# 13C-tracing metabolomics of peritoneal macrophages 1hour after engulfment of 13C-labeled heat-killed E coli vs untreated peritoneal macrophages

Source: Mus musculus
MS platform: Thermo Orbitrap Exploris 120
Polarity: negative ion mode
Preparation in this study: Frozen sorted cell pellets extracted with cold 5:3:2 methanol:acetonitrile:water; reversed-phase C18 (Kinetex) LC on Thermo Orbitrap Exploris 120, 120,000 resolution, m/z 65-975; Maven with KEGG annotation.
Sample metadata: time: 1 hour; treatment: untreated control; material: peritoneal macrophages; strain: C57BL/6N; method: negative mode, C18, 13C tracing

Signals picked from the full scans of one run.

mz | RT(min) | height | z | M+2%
549.014 | 0.67 | 9.8e4 | - | -
590.968 | 0.68 | 8.1e5 | 1 | -
442.993 | 0.68 | 7.7e5 | - | -
548.957 | 0.68 | 7.5e5 | - | -
622.916 | 0.68 | 6.9e5 | - | -
320.997 | 0.68 | 6.8e5 | - | -
614.929 | 0.68 | 4.9e5 | - | -
485.003 | 0.68 | 4.2e5 | - | -
502.936 | 0.68 | 3.5e5 | - | -
762.961 | 0.68 | 3.5e5 | - | -
157.012 | 0.68 | 3.4e5 | - | -
606.942 | 0.68 | 3.1e5 | - | -
601.911 | 0.68 | 3.1e5 | - | -
544.935 | 0.68 | 2.7e5 | - | -
318.979 | 0.68 | 2.5e5 | - | -
581.915 | 0.68 | 2.5e5 | - | -
868.925 | 0.68 | 2.4e5 | - | -
651.937 | 0.68 | 2.3e5 | - | -
736.924 | 0.68 | 2.2e5 | - | -
534.941 | 0.68 | 2.1e5 | - | -
658.976 | 0.68 | 2.1e5 | - | -
618.922 | 0.68 | 2.1e5 | - | -
589.902 | 0.68 | 2.0e5 | - | -
712.963 | 0.68 | 2.0e5 | - | -
626.938 | 0.68 | 1.9e5 | - | -
632.951 | 0.68 | 1.7e5 | - | -
590.989 | 0.68 | 1.7e5 | - | -
582.922 | 0.68 | 1.6e5 | - | -
346.974 | 0.68 | 1.6e5 | - | -
400.982 | 0.68 | 1.6e5 | - | -
180.088 | 0.68 | 1.5e5 | - | -
679.920 | 0.68 | 1.4e5 | - | -
675.898 | 0.68 | 1.4e5 | - | -
507.898 | 0.68 | 1.3e5 | - | -
818.927 | 0.68 | 1.3e5 | - | -
648.893 | 0.68 | 1.2e5 | - | -
132.923 | 0.68 | 1.0e5 | - | -
506.947 | 0.68 | 9.4e4 | - | -
360.990 | 0.68 | 9.9e5 | - | -
556.944 | 0.68 | 9.7e5 | 1 | -
